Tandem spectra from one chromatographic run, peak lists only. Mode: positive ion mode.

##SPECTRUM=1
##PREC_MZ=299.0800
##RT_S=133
m/z (Th) | rel. int.
----- | -----
97.0279 | 9
98.9898 | 8
135.0579 | 7
136.0616 | 100
152.0594 | 14
161.0171 | 8
173.0089 | 7
184.0051 | 8
197.0076 | 9
198.1280 | 8
213.0717 | 11
241.0858 | 8
269.0563 | 9
275.2571 | 8
END

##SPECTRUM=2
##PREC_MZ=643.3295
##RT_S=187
m/z (Th) | rel. int.
----- | -----
202.1154 | 9
229.1552 | 100
230.1562 | 13
245.0776 | 12
286.1387 | 27
287.1409 | 11
302.0985 | 17
381.1317 | 10
387.1923 | 21
388.1970 | 14
399.1529 | 12
415.1810 | 28
512.2424 | 13
643.3279 | 11
END

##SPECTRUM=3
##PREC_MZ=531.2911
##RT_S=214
m/z (Th) | rel. int.
----- | -----
112.0894 | 15
125.0762 | 15
132.0853 | 15
186.0764 | 16
215.1398 | 100
289.0999 | 17
302.1026 | 34
312.1384 | 23
351.1959 | 15
368.7425 | 16
383.8529 | 15
430.8852 | 15
437.0841 | 15
488.1151 | 21
END

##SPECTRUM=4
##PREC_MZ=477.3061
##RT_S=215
m/z (Th) | rel. int.
----- | -----
199.1807 | 52
216.1499 | 11
218.1534 | 10
220.1898 | 10
225.1610 | 10
227.1764 | 100
228.1742 | 12
284.1248 | 15
285.1277 | 10
307.6765 | 16
340.2527 | 16
372.7843 | 10
397.2093 | 17
468.2485 | 13
END

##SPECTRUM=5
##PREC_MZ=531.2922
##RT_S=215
m/z (Th) | rel. int.
----- | -----
111.0816 | 14
183.1111 | 15
215.1380 | 100
216.1422 | 19
274.1195 | 14
280.1632 | 20
322.0811 | 15
342.1767 | 14
351.1997 | 14
360.1817 | 14
419.1288 | 14
424.7266 | 17
488.1155 | 19
525.0547 | 14
END

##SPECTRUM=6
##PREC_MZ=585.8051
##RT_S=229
m/z (Th) | rel. int.
----- | -----
132.1024 | 14
155.0626 | 17
168.9957 | 14
195.0401 | 15
203.0997 | 52
233.1646 | 14
245.1740 | 16
300.1568 | 100
357.2337 | 17
417.0435 | 13
431.2606 | 17
509.1577 | 18
570.6677 | 16
582.1544 | 16
END

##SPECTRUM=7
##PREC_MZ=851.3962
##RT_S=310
m/z (Th) | rel. int.
----- | -----
83.8881 | 9
120.0808 | 9
184.0716 | 9
357.2038 | 10
399.0007 | 8
419.3077 | 9
437.1936 | 100
437.2581 | 9
438.1956 | 54
438.2501 | 8
587.2783 | 9
755.3740 | 8
807.9793 | 12
809.0099 | 10
END

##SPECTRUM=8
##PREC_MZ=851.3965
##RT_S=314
m/z (Th) | rel. int.
----- | -----
183.0464 | 13
184.0752 | 10
382.1682 | 12
435.9791 | 14
437.1920 | 100
437.3664 | 11
438.1964 | 47
439.1925 | 15
440.2061 | 11
542.9863 | 10
548.8893 | 11
594.5984 | 10
808.0099 | 14
841.7672 | 11
END

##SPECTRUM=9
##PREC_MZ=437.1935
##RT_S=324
m/z (Th) | rel. int.
----- | -----
128.1043 | 9
173.0300 | 9
177.9354 | 10
188.9179 | 9
209.0522 | 11
261.0794 | 9
303.1199 | 9
337.2064 | 31
338.2085 | 10
341.2104 | 8
350.0532 | 8
355.2094 | 9
422.0434 | 8
437.1913 | 100
END

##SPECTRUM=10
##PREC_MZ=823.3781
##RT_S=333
m/z (Th) | rel. int.
----- | -----
120.0853 | 8
168.0695 | 11
246.2274 | 9
322.2455 | 7
343.2146 | 9
382.0678 | 8
437.1938 | 100
438.1970 | 42
438.2697 | 7
453.1752 | 14
533.8365 | 8
631.0679 | 7
637.1394 | 7
807.4935 | 8
END

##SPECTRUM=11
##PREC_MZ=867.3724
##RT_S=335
m/z (Th) | rel. int.
----- | -----
199.0749 | 4
288.2118 | 3
401.3349 | 4
437.1905 | 11
446.3500 | 4
451.1967 | 4
453.1673 | 100
453.2753 | 4
454.1728 | 36
455.1667 | 26
455.2187 | 3
456.1715 | 8
603.5508 | 6
644.0211 | 4
END

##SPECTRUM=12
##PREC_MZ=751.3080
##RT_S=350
m/z (Th) | rel. int.
----- | -----
124.1154 | 6
184.0717 | 18
335.2200 | 9
337.1060 | 56
337.1630 | 7
338.1038 | 14
341.1514 | 6
361.2696 | 6
417.2122 | 6
437.1918 | 100
438.1996 | 36
438.2853 | 6
439.2083 | 7
687.1376 | 6
END

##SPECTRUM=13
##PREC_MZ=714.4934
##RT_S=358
m/z (Th) | rel. int.
----- | -----
164.9251 | 6
184.0713 | 17
211.2025 | 17
249.0363 | 7
252.2700 | 8
282.2792 | 100
282.3432 | 6
283.2821 | 25
297.2616 | 8
300.2861 | 23
379.1981 | 7
437.1947 | 15
438.2044 | 9
577.5067 | 8
END

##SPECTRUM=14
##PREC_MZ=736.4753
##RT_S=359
m/z (Th) | rel. int.
----- | -----
107.8623 | 8
184.0732 | 99
282.2778 | 15
290.3046 | 7
322.2709 | 26
401.2935 | 7
435.1804 | 10
436.1709 | 9
437.1948 | 100
438.1974 | 37
438.2738 | 7
439.1978 | 10
671.4257 | 7
734.3698 | 7
END

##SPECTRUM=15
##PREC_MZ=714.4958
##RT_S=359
m/z (Th) | rel. int.
----- | -----
162.0506 | 12
178.8701 | 14
184.0744 | 29
206.0598 | 11
273.0558 | 13
282.2787 | 100
282.3234 | 12
283.2827 | 49
300.2924 | 20
301.2090 | 12
435.1777 | 16
437.1903 | 23
497.8783 | 13
543.5942 | 11
END

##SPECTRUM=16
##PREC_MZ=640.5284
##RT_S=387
m/z (Th) | rel. int.
----- | -----
133.0902 | 13
156.0520 | 13
188.0912 | 12
199.0706 | 100
240.9443 | 16
242.2822 | 85
243.2873 | 27
299.1604 | 46
343.2201 | 15
348.3300 | 14
399.2485 | 48
400.2517 | 14
413.2693 | 12
442.0520 | 14
END

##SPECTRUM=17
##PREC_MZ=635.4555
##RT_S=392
m/z (Th) | rel. int.
----- | -----
121.0638 | 9
133.0858 | 22
247.2056 | 12
291.2343 | 14
321.2348 | 16
335.2221 | 18
335.2567 | 16
337.2048 | 19
337.2612 | 12
338.2167 | 13
355.2137 | 100
356.2171 | 14
373.2251 | 14
380.2902 | 14
END

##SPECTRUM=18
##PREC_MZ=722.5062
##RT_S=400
m/z (Th) | rel. int.
----- | -----
131.0726 | 13
133.0863 | 32
165.0909 | 20
177.1145 | 30
184.0737 | 100
211.1421 | 13
247.2058 | 15
253.1418 | 12
255.1590 | 12
291.2329 | 36
292.2387 | 17
542.5040 | 13
578.5252 | 13
666.4802 | 13
END

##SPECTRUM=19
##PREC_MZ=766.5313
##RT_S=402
m/z (Th) | rel. int.
----- | -----
93.0718 | 17
133.0835 | 15
164.0064 | 14
184.0726 | 100
185.0730 | 27
186.0761 | 48
187.0838 | 22
291.2370 | 14
335.2628 | 15
338.2721 | 16
341.3058 | 19
421.2926 | 14
482.3190 | 33
579.5297 | 26
END

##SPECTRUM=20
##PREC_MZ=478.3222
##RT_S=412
m/z (Th) | rel. int.
----- | -----
104.1115 | 5
123.1168 | 6
124.0891 | 5
155.0134 | 5
198.9687 | 4
208.1253 | 5
340.3302 | 5
413.7751 | 5
439.8278 | 5
449.2700 | 6
457.1492 | 4
463.3624 | 5
476.3788 | 6
478.3227 | 100
END

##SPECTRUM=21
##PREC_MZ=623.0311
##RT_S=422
m/z (Th) | rel. int.
----- | -----
132.1081 | 24
177.1248 | 24
184.0794 | 37
270.3127 | 40
284.1863 | 27
287.9450 | 24
321.2366 | 70
415.9700 | 27
477.9911 | 25
530.3600 | 28
540.0078 | 51
558.0109 | 27
620.4528 | 42
623.0329 | 100
END

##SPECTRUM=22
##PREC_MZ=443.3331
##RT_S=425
m/z (Th) | rel. int.
----- | -----
104.1073 | 12
123.0791 | 10
130.1462 | 12
142.9360 | 12
228.0905 | 11
231.0087 | 13
241.9727 | 10
244.9688 | 11
261.1309 | 10
270.3143 | 18
297.2928 | 11
321.2576 | 10
424.4317 | 14
443.3344 | 100
END

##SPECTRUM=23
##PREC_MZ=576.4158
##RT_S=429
m/z (Th) | rel. int.
----- | -----
166.0936 | 17
175.1071 | 15
233.1648 | 13
267.2338 | 13
280.2031 | 15
322.2473 | 16
329.2517 | 17
391.7837 | 14
430.0234 | 15
434.7767 | 22
437.2546 | 13
489.3064 | 15
574.4684 | 13
576.4194 | 100
END

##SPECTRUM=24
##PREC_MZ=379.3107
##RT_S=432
m/z (Th) | rel. int.
----- | -----
105.0668 | 10
121.0981 | 9
122.0163 | 9
148.0596 | 13
180.9550 | 8
182.0837 | 11
184.0745 | 16
209.0868 | 9
209.1098 | 9
219.2117 | 10
264.2916 | 12
338.3087 | 10
377.1995 | 12
379.3118 | 100
END

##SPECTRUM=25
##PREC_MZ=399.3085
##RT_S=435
m/z (Th) | rel. int.
----- | -----
129.9581 | 7
199.0442 | 6
217.1029 | 7
252.2556 | 10
280.0868 | 6
310.3116 | 7
311.2917 | 11
328.3219 | 7
331.2101 | 15
338.2063 | 6
356.2130 | 7
384.1921 | 7
384.3635 | 7
399.3068 | 100
END

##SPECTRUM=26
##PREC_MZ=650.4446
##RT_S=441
m/z (Th) | rel. int.
----- | -----
106.0532 | 11
125.0004 | 10
161.9671 | 10
184.0717 | 100
244.7356 | 11
264.2636 | 19
265.2850 | 11
271.2260 | 10
290.0946 | 10
299.2526 | 10
302.2931 | 11
399.1877 | 11
427.3320 | 11
581.2413 | 15
END

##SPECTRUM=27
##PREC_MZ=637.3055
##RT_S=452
m/z (Th) | rel. int.
----- | -----
155.0951 | 14
308.2300 | 13
337.0306 | 24
361.2733 | 20
393.0856 | 16
393.1310 | 14
469.1272 | 24
525.1819 | 61
527.1894 | 15
581.2415 | 100
582.2493 | 49
583.2499 | 17
634.4450 | 14
637.3071 | 28
END

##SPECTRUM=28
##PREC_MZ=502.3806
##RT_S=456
m/z (Th) | rel. int.
----- | -----
123.1189 | 14
150.1276 | 14
184.0750 | 14
223.1108 | 11
231.2598 | 13
249.0082 | 16
267.0164 | 13
275.1621 | 13
327.1346 | 13
350.3215 | 12
382.2079 | 12
431.2695 | 11
500.2631 | 13
502.3800 | 100
END

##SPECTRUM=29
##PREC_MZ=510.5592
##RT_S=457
m/z (Th) | rel. int.
----- | -----
186.0712 | 11
208.1022 | 10
215.1052 | 11
217.7692 | 12
254.2795 | 13
256.2595 | 10
259.2811 | 14
261.1344 | 13
286.3121 | 10
365.1979 | 13
406.2603 | 13
425.3663 | 12
492.5502 | 30
510.5594 | 100
END

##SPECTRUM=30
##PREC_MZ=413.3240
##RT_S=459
m/z (Th) | rel. int.
----- | -----
79.8863 | 10
109.1002 | 8
117.0700 | 9
123.1209 | 8
147.0743 | 8
161.1357 | 8
169.1560 | 8
184.0751 | 12
210.9735 | 7
264.2655 | 7
298.2697 | 8
332.2303 | 8
369.2273 | 8
413.3241 | 100
END

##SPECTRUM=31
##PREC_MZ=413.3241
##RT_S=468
m/z (Th) | rel. int.
----- | -----
123.1386 | 13
124.9962 | 12
135.0788 | 13
146.0228 | 13
179.1306 | 12
189.9795 | 13
228.0605 | 12
235.1998 | 13
299.2112 | 13
315.3213 | 14
331.2381 | 14
339.2231 | 14
410.4494 | 13
413.3225 | 100
END

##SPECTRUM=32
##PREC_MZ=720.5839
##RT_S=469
m/z (Th) | rel. int.
----- | -----
183.9971 | 4
184.0741 | 100
185.0775 | 8
186.0751 | 5
577.5162 | 21
578.5202 | 13
579.5289 | 4
580.5455 | 3
659.2881 | 4
718.5826 | 4
END

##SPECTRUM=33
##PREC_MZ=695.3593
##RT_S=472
m/z (Th) | rel. int.
----- | -----
135.1205 | 11
157.1465 | 12
163.0999 | 12
184.0751 | 100
185.0809 | 14
279.2625 | 12
330.1687 | 12
337.2808 | 11
550.7687 | 14
577.7751 | 11
581.2401 | 57
582.2488 | 47
637.3087 | 47
638.3074 | 32
END

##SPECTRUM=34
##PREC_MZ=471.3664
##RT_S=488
m/z (Th) | rel. int.
----- | -----
95.0626 | 6
110.0742 | 4
120.0810 | 4
137.1335 | 4
157.0319 | 6
179.1401 | 4
184.0716 | 5
227.1970 | 4
238.1203 | 5
286.3095 | 6
324.3221 | 4
332.2598 | 4
363.9189 | 5
471.3647 | 100
END

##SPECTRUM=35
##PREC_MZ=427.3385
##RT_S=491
m/z (Th) | rel. int.
----- | -----
109.0940 | 8
133.1004 | 8
154.9983 | 8
157.1064 | 8
185.0934 | 10
194.1307 | 9
208.0904 | 8
250.1257 | 9
307.3492 | 8
331.2889 | 8
374.3516 | 9
394.7122 | 7
408.3859 | 8
427.3391 | 100
END

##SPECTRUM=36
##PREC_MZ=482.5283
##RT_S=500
m/z (Th) | rel. int.
----- | -----
105.0686 | 12
168.0824 | 9
170.1529 | 9
172.1145 | 10
183.0628 | 13
245.2708 | 9
249.1838 | 10
254.2834 | 14
258.2808 | 9
326.2794 | 9
372.2742 | 9
381.1436 | 10
464.5174 | 21
482.5284 | 100
END

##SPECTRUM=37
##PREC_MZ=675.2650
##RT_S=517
m/z (Th) | rel. int.
----- | -----
97.1024 | 8
109.1023 | 9
163.1497 | 9
184.0726 | 13
273.2164 | 8
299.2523 | 9
325.2745 | 12
351.1437 | 8
378.3775 | 8
407.1426 | 39
408.1442 | 14
409.1379 | 12
655.2860 | 22
675.2612 | 100
END

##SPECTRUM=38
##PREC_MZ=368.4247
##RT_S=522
m/z (Th) | rel. int.
----- | -----
137.1263 | 8
184.0682 | 7
202.1690 | 7
211.2074 | 6
215.1748 | 4
230.1363 | 7
264.2624 | 6
268.2679 | 7
271.1602 | 6
324.3264 | 7
324.3609 | 7
365.9270 | 11
366.3167 | 10
368.4276 | 100
END

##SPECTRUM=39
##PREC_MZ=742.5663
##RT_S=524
m/z (Th) | rel. int.
----- | -----
184.0724 | 100
184.1034 | 4
185.0775 | 4
267.2671 | 5
337.2743 | 4
340.9750 | 5
341.3015 | 4
482.3271 | 4
602.5262 | 5
603.4673 | 4
603.5340 | 60
604.5351 | 29
605.5504 | 33
682.4808 | 5
END

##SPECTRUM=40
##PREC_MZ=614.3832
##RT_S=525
m/z (Th) | rel. int.
----- | -----
126.0566 | 15
138.0563 | 100
139.0590 | 25
144.0655 | 18
168.0656 | 52
186.0778 | 26
204.0859 | 41
210.1270 | 17
264.2687 | 60
283.2794 | 21
366.1402 | 29
502.4949 | 16
503.4908 | 26
520.5087 | 26
END

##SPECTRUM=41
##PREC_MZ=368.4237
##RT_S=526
m/z (Th) | rel. int.
----- | -----
104.1095 | 8
119.0898 | 7
125.1297 | 6
133.0949 | 8
147.1180 | 6
165.1678 | 9
173.1323 | 7
184.0702 | 10
264.2660 | 10
326.3551 | 8
335.2995 | 7
366.2548 | 6
366.3072 | 7
368.4259 | 100
END

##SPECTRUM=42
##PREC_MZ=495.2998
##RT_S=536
m/z (Th) | rel. int.
----- | -----
140.0729 | 5
141.1407 | 5
143.0694 | 5
144.1032 | 5
151.1500 | 5
193.1576 | 5
205.1026 | 6
254.2795 | 5
256.1447 | 5
295.6741 | 5
305.2886 | 5
333.2936 | 5
365.1642 | 6
495.3024 | 100
END

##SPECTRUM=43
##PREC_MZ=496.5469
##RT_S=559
m/z (Th) | rel. int.
----- | -----
118.8557 | 12
135.1183 | 14
223.2031 | 11
230.2424 | 13
243.0907 | 11
254.2794 | 12
255.2841 | 11
354.3701 | 12
417.3694 | 13
460.4106 | 14
477.4735 | 16
478.5125 | 14
494.5662 | 35
496.5491 | 100
END

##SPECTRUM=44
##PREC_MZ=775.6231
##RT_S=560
m/z (Th) | rel. int.
----- | -----
164.0085 | 8
184.0732 | 100
184.1070 | 5
185.0792 | 11
361.2816 | 4
386.3537 | 3
387.2889 | 11
388.2892 | 5
522.6009 | 3
597.4791 | 5
633.5778 | 4
732.5023 | 4
773.6059 | 4
END

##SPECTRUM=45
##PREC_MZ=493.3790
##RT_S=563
m/z (Th) | rel. int.
----- | -----
137.1356 | 13
163.1453 | 13
198.0804 | 13
267.0094 | 12
404.3667 | 13
405.3275 | 74
406.3317 | 30
424.6934 | 14
433.3177 | 100
434.3228 | 21
451.3328 | 63
452.3341 | 19
471.3583 | 13
493.3777 | 13
END

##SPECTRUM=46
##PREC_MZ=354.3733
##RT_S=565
m/z (Th) | rel. int.
----- | -----
91.0552 | 17
102.0872 | 13
110.0930 | 15
111.1089 | 14
112.1043 | 13
158.1523 | 16
165.1294 | 13
171.1632 | 12
184.0702 | 27
214.1151 | 13
214.2227 | 12
216.0800 | 13
284.2951 | 62
354.3736 | 100
END

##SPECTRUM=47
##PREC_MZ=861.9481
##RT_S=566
m/z (Th) | rel. int.
----- | -----
184.0732 | 16
264.2667 | 42
265.2719 | 17
441.3078 | 14
502.4964 | 20
510.5595 | 23
511.5621 | 12
520.5078 | 100
521.5103 | 44
522.5983 | 84
523.5994 | 34
524.5957 | 9
605.5260 | 9
844.6102 | 11
END

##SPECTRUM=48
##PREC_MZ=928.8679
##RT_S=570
m/z (Th) | rel. int.
----- | -----
140.0698 | 12
161.0730 | 13
373.0845 | 11
424.4489 | 12
471.3424 | 11
475.3427 | 12
510.5621 | 100
511.5639 | 35
512.5638 | 11
522.5964 | 28
523.6027 | 20
580.6702 | 12
750.5978 | 10
925.8655 | 11
END

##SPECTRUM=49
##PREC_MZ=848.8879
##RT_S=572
m/z (Th) | rel. int.
----- | -----
184.0725 | 40
242.7957 | 10
286.3048 | 11
338.3441 | 10
370.3548 | 11
438.5120 | 11
504.4813 | 11
510.5600 | 100
511.5615 | 33
512.5574 | 16
522.5926 | 23
523.5967 | 12
783.5781 | 13
815.2209 | 12
END

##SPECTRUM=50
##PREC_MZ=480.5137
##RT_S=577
m/z (Th) | rel. int.
----- | -----
169.1200 | 10
248.2402 | 8
254.2882 | 21
256.2616 | 17
264.2655 | 15
282.3168 | 8
289.2793 | 8
298.3112 | 9
355.3694 | 8
366.7873 | 8
464.4462 | 8
464.5308 | 10
466.4264 | 8
480.5144 | 100
END

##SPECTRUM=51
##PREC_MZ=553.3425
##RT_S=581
m/z (Th) | rel. int.
----- | -----
254.2823 | 13
282.3179 | 9
366.4139 | 9
441.2172 | 24
442.2182 | 9
458.4019 | 12
492.5488 | 25
497.2783 | 100
497.3812 | 9
498.2808 | 50
499.2847 | 9
510.5631 | 9
515.2895 | 7
550.6299 | 10
END

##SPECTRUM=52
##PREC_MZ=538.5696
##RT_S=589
m/z (Th) | rel. int.
----- | -----
109.0993 | 18
126.0652 | 19
155.0107 | 18
185.9707 | 20
278.1771 | 17
282.3166 | 34
366.0717 | 21
368.3800 | 18
475.4587 | 20
478.5261 | 17
520.5618 | 22
535.3190 | 20
536.4816 | 17
536.5963 | 100
END

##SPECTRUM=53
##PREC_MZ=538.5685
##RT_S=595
m/z (Th) | rel. int.
----- | -----
124.0868 | 25
270.3204 | 36
272.3040 | 24
282.3127 | 66
283.1222 | 24
286.3120 | 35
293.1905 | 26
340.3681 | 25
352.2064 | 23
480.5080 | 30
520.5703 | 26
536.5144 | 37
536.5780 | 43
536.6069 | 100
END

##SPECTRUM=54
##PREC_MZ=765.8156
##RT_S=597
m/z (Th) | rel. int.
----- | -----
164.0070 | 24
184.0723 | 100
185.0784 | 7
186.0732 | 7
284.1636 | 7
286.1795 | 20
287.1869 | 6
288.1943 | 14
341.3120 | 10
480.5132 | 43
481.5166 | 21
482.5208 | 11
627.5337 | 27
628.5343 | 12
END

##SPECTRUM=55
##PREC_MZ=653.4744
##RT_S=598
m/z (Th) | rel. int.
----- | -----
90.0923 | 17
121.1046 | 16
222.2031 | 16
252.2691 | 20
257.0675 | 17
264.2683 | 78
265.2698 | 27
282.2781 | 22
282.3123 | 23
317.2019 | 19
370.3667 | 20
384.3713 | 20
617.6044 | 17
653.4725 | 100
END

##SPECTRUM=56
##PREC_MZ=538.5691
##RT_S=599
m/z (Th) | rel. int.
----- | -----
270.3156 | 46
282.2788 | 31
282.3170 | 37
284.3056 | 21
286.3088 | 24
287.3069 | 22
301.2951 | 30
311.3384 | 21
368.3840 | 19
434.3998 | 20
480.5039 | 33
520.5499 | 29
521.5825 | 42
536.5823 | 100
END

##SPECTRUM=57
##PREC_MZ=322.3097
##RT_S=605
m/z (Th) | rel. int.
----- | -----
97.0562 | 9
110.0781 | 8
111.0566 | 6
131.0710 | 6
147.0506 | 6
172.0825 | 6
180.0793 | 6
199.1174 | 7
209.9071 | 9
220.1135 | 10
226.1318 | 7
240.1400 | 6
278.1445 | 6
322.3129 | 100
END

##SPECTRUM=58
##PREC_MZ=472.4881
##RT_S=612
m/z (Th) | rel. int.
----- | -----
208.0392 | 18
227.0802 | 20
227.2630 | 21
231.1510 | 22
239.2381 | 19
254.2840 | 18
258.2770 | 34
283.3231 | 18
431.3976 | 23
451.4993 | 26
469.5204 | 81
470.4373 | 41
470.5178 | 86
472.4868 | 100
END

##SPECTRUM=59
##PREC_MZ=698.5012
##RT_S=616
m/z (Th) | rel. int.
----- | -----
119.0867 | 100
121.0895 | 15
184.0733 | 34
255.0576 | 14
259.2780 | 14
279.2673 | 14
321.2689 | 17
325.3074 | 18
337.2806 | 14
339.2892 | 26
364.2576 | 21
413.3279 | 19
511.5658 | 36
695.6234 | 18
END

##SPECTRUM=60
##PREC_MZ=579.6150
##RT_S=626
m/z (Th) | rel. int.
----- | -----
114.0975 | 14
151.1019 | 16
177.1646 | 16
180.1189 | 16
239.1523 | 14
282.3155 | 22
296.3284 | 19
335.3315 | 18
518.4753 | 15
520.5765 | 100
521.5875 | 21
536.5764 | 33
537.5757 | 19
577.6009 | 25
END

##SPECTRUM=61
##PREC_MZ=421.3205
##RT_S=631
m/z (Th) | rel. int.
----- | -----
106.0635 | 11
140.1198 | 13
145.0303 | 11
159.0359 | 13
191.1046 | 12
213.0112 | 11
217.1185 | 12
220.9960 | 11
359.3149 | 11
362.3810 | 11
380.2324 | 12
405.4994 | 13
419.2716 | 13
421.3225 | 100
END

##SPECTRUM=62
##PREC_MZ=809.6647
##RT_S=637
m/z (Th) | rel. int.
----- | -----
184.0735 | 100
205.1984 | 5
207.9969 | 9
247.9985 | 5
267.1162 | 5
361.2801 | 5
362.2739 | 10
489.4196 | 5
604.5413 | 6
665.5497 | 5
746.5190 | 6
770.6877 | 7
790.5847 | 6
809.6631 | 34
END

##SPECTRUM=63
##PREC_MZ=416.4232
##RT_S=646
m/z (Th) | rel. int.
----- | -----
109.1000 | 9
112.1229 | 10
113.0636 | 12
158.1518 | 10
176.1472 | 8
184.0669 | 10
229.1931 | 10
255.1615 | 8
290.2836 | 9
329.2150 | 11
369.2764 | 11
376.1647 | 8
414.3722 | 10
416.4240 | 100
END

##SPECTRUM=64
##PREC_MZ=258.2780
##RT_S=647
m/z (Th) | rel. int.
----- | -----
129.0528 | 9
130.0642 | 13
134.0730 | 9
147.0649 | 50
148.0690 | 8
159.0741 | 10
175.0624 | 100
176.0700 | 17
186.0537 | 13
188.0758 | 29
200.1040 | 12
202.0838 | 8
256.1020 | 8
256.1338 | 9
END

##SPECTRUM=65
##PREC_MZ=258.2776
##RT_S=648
m/z (Th) | rel. int.
----- | -----
119.0586 | 8
146.0621 | 13
147.0702 | 20
163.0988 | 8
164.0903 | 8
174.7958 | 8
175.0611 | 100
175.1034 | 8
176.0659 | 8
186.0548 | 26
187.0936 | 12
187.2377 | 8
188.0671 | 16
200.0735 | 8
END

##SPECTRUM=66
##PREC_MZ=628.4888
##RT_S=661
m/z (Th) | rel. int.
----- | -----
114.1336 | 8
133.0832 | 10
204.1126 | 8
268.2550 | 9
289.1980 | 8
328.2641 | 8
365.3222 | 8
383.3196 | 13
494.5438 | 9
560.3228 | 8
560.4991 | 100
561.5049 | 39
562.2612 | 9
562.5099 | 30
END

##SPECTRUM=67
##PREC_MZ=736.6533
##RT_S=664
m/z (Th) | rel. int.
----- | -----
164.0366 | 17
184.1023 | 100
240.3027 | 7
279.3150 | 9
322.3911 | 7
415.2787 | 7
496.4207 | 9
538.6735 | 10
551.3968 | 7
561.5747 | 9
597.5956 | 12
607.4899 | 12
619.6062 | 9
663.5623 | 18
END

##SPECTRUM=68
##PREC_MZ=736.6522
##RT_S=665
m/z (Th) | rel. int.
----- | -----
117.1117 | 15
125.0242 | 17
130.9270 | 15
133.1037 | 14
135.0291 | 14
164.0338 | 25
184.1005 | 100
185.1046 | 17
255.2678 | 22
552.4103 | 16
607.4724 | 19
619.6353 | 14
663.5396 | 27
664.5662 | 30
END

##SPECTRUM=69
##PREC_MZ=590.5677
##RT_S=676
m/z (Th) | rel. int.
----- | -----
97.0796 | 12
140.1110 | 13
166.1006 | 15
171.1041 | 14
264.2715 | 19
265.0820 | 12
282.2747 | 19
345.9615 | 13
473.4437 | 13
499.8031 | 14
587.4648 | 13
587.5159 | 13
588.5051 | 30
590.5708 | 100
END

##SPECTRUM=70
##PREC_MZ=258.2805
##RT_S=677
m/z (Th) | rel. int.
----- | -----
116.9330 | 11
124.9367 | 11
130.0636 | 12
130.9120 | 9
142.0681 | 10
146.0637 | 15
147.0678 | 13
155.0857 | 10
175.0626 | 100
176.0653 | 24
186.0561 | 18
188.0720 | 10
189.0769 | 17
221.9581 | 10
END

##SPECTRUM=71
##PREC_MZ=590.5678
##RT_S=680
m/z (Th) | rel. int.
----- | -----
123.1149 | 13
124.0895 | 13
186.1993 | 15
213.1078 | 11
277.2145 | 14
308.3238 | 12
338.3576 | 14
506.5623 | 11
563.5845 | 12
572.5765 | 15
587.6071 | 11
588.5031 | 17
588.5549 | 11
590.5698 | 100
END

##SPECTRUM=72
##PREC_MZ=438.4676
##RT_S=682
m/z (Th) | rel. int.
----- | -----
109.0901 | 9
111.1196 | 9
139.0819 | 7
157.0322 | 9
170.1611 | 9
201.2070 | 10
214.2187 | 8
228.2305 | 11
242.2442 | 10
243.2489 | 12
280.3269 | 9
371.1674 | 7
405.3680 | 9
438.4700 | 100
END

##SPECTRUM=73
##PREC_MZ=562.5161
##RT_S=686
m/z (Th) | rel. int.
----- | -----
264.2662 | 20
267.2702 | 16
286.3158 | 14
296.2949 | 17
337.8671 | 15
522.5578 | 18
523.5706 | 19
533.5714 | 26
535.5887 | 14
559.4172 | 16
559.5728 | 17
560.4944 | 16
560.5604 | 17
562.5162 | 100
END

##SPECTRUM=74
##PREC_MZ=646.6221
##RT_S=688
m/z (Th) | rel. int.
----- | -----
124.0853 | 17
129.0552 | 10
130.0960 | 10
149.1303 | 18
186.1195 | 10
207.1136 | 11
252.2713 | 12
264.2672 | 100
282.2794 | 31
491.3654 | 10
494.5679 | 17
632.6349 | 16
644.6250 | 15
646.6269 | 27
END

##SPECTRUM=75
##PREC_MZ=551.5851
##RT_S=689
m/z (Th) | rel. int.
----- | -----
96.0804 | 14
254.2860 | 34
264.2664 | 78
265.2701 | 15
268.2641 | 16
268.2949 | 35
282.2791 | 44
283.3137 | 14
296.3310 | 26
492.5496 | 100
493.5529 | 18
494.5596 | 52
549.6082 | 17
551.5804 | 14
END

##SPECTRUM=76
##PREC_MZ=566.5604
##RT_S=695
m/z (Th) | rel. int.
----- | -----
210.1312 | 11
264.2676 | 27
282.2773 | 33
284.2922 | 11
364.3885 | 12
533.5763 | 12
534.5724 | 14
535.4075 | 12
548.5325 | 11
563.5428 | 18
563.5822 | 15
564.5140 | 100
564.6019 | 37
564.8135 | 12
END

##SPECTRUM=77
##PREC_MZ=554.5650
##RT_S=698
m/z (Th) | rel. int.
----- | -----
95.0860 | 14
254.2835 | 19
255.3183 | 15
264.2686 | 42
268.3003 | 17
282.3352 | 14
492.5547 | 74
493.5558 | 42
494.5694 | 46
511.5664 | 20
551.5531 | 15
551.6324 | 29
552.6113 | 68
554.5649 | 100
END

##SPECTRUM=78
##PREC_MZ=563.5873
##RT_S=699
m/z (Th) | rel. int.
----- | -----
110.0723 | 63
194.1147 | 62
264.2717 | 56
268.3047 | 60
270.2520 | 58
282.2771 | 87
296.3049 | 68
296.3411 | 82
506.5630 | 82
522.5518 | 100
523.6407 | 64
531.4476 | 56
533.5762 | 67
548.5500 | 63
END

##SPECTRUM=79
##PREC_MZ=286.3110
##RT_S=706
m/z (Th) | rel. int.
----- | -----
95.0863 | 15
125.0853 | 20
133.0239 | 19
146.0596 | 31
147.0675 | 24
174.0526 | 26
175.0632 | 92
176.0645 | 16
186.0555 | 100
188.0683 | 47
189.0741 | 37
199.0642 | 15
214.1851 | 15
231.1935 | 18
END

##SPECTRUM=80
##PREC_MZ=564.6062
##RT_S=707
m/z (Th) | rel. int.
----- | -----
109.1026 | 44
152.0924 | 42
211.0926 | 42
240.2696 | 44
268.3039 | 63
282.2744 | 43
284.2948 | 46
298.2879 | 47
506.5659 | 78
530.4492 | 51
533.5842 | 57
534.5887 | 73
546.5522 | 57
562.5310 | 100
END

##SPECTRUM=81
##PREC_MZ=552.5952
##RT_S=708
m/z (Th) | rel. int.
----- | -----
254.2808 | 38
264.2655 | 43
266.2898 | 24
282.3155 | 20
284.2950 | 38
492.5489 | 100
493.5542 | 42
494.5534 | 20
494.5954 | 23
495.5623 | 25
532.5431 | 27
534.5638 | 20
550.5560 | 24
550.6285 | 62
END

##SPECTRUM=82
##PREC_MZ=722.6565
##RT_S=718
m/z (Th) | rel. int.
----- | -----
164.0074 | 14
203.1762 | 12
327.3383 | 13
361.2729 | 27
362.2778 | 15
433.1811 | 12
452.4817 | 20
494.5703 | 14
627.5387 | 15
666.4744 | 24
667.4991 | 15
681.4854 | 12
720.6348 | 19
722.6530 | 100
END

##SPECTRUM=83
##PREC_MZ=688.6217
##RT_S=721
m/z (Th) | rel. int.
----- | -----
133.0864 | 6
133.1106 | 6
165.1138 | 8
237.1852 | 7
319.2368 | 7
373.0872 | 6
413.2768 | 9
482.5290 | 9
494.5566 | 11
504.7089 | 10
538.5856 | 8
686.5845 | 8
686.6553 | 13
688.6219 | 100
END

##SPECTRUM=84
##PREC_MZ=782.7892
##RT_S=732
m/z (Th) | rel. int.
----- | -----
124.1229 | 15
147.0242 | 25
184.1260 | 100
215.2079 | 16
239.1440 | 16
260.2398 | 18
373.3528 | 15
467.3900 | 15
482.6772 | 55
543.6860 | 17
588.6956 | 15
589.7090 | 24
666.6875 | 16
782.7878 | 26
END

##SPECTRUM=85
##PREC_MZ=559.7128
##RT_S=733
m/z (Th) | rel. int.
----- | -----
130.1361 | 89
204.1318 | 56
253.0457 | 58
295.3316 | 59
305.2911 | 58
319.3649 | 56
464.5447 | 54
513.6122 | 58
514.6129 | 54
523.4174 | 57
541.7015 | 100
544.6970 | 56
546.7125 | 68
556.7405 | 87
END

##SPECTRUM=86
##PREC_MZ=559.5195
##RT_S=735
m/z (Th) | rel. int.
----- | -----
98.1004 | 12
177.1205 | 13
285.1504 | 11
294.2545 | 12
318.3939 | 12
333.1881 | 19
387.3247 | 11
392.8799 | 15
541.5486 | 29
542.5505 | 26
546.5570 | 13
556.5847 | 34
557.5847 | 14
559.5184 | 100
END

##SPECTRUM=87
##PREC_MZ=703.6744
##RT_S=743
m/z (Th) | rel. int.
----- | -----
122.1174 | 8
131.0488 | 8
135.0273 | 9
140.1706 | 14
183.2321 | 9
184.1003 | 100
186.1062 | 14
289.2434 | 8
291.2076 | 9
339.3394 | 21
411.2262 | 8
425.3415 | 8
701.7875 | 8
703.6721 | 10
END

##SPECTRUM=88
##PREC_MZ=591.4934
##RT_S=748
m/z (Th) | rel. int.
----- | -----
175.0961 | 10
270.2341 | 12
277.1794 | 10
284.2898 | 17
287.2097 | 9
297.2401 | 14
327.3528 | 12
482.5268 | 9
484.5460 | 11
588.5222 | 14
589.5314 | 11
589.5754 | 9
589.6213 | 9
591.4927 | 100
END

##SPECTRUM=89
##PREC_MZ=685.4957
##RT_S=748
m/z (Th) | rel. int.
----- | -----
111.0875 | 9
301.2079 | 10
323.2264 | 10
355.0707 | 11
483.5269 | 15
525.0260 | 15
600.5400 | 10
617.5090 | 100
618.5149 | 24
619.5308 | 13
673.7278 | 10
683.4439 | 14
683.4921 | 10
683.5751 | 13
END

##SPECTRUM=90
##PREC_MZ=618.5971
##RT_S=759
m/z (Th) | rel. int.
----- | -----
94.9794 | 11
109.0736 | 15
109.0985 | 10
110.0715 | 20
111.0943 | 28
124.0928 | 11
126.0946 | 11
133.1181 | 10
314.3488 | 13
416.0390 | 10
508.5473 | 18
616.5704 | 13
616.6271 | 10
618.5952 | 100
END

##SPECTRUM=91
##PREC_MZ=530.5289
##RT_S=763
m/z (Th) | rel. int.
----- | -----
111.0315 | 4
166.1042 | 4
176.1057 | 5
217.1099 | 4
219.0620 | 5
252.1360 | 5
352.7816 | 5
364.1923 | 4
439.3570 | 4
461.2641 | 4
472.4045 | 4
524.4410 | 5
528.5527 | 16
530.5276 | 100
END

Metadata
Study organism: Pseudomonas aeruginosa group
Mass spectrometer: maXis
Run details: setting: pH 7.5; health: cystic fibrosis; material: sputum culture in artificial CF medium
Dataset: WinCF pH Experiments
MassIVE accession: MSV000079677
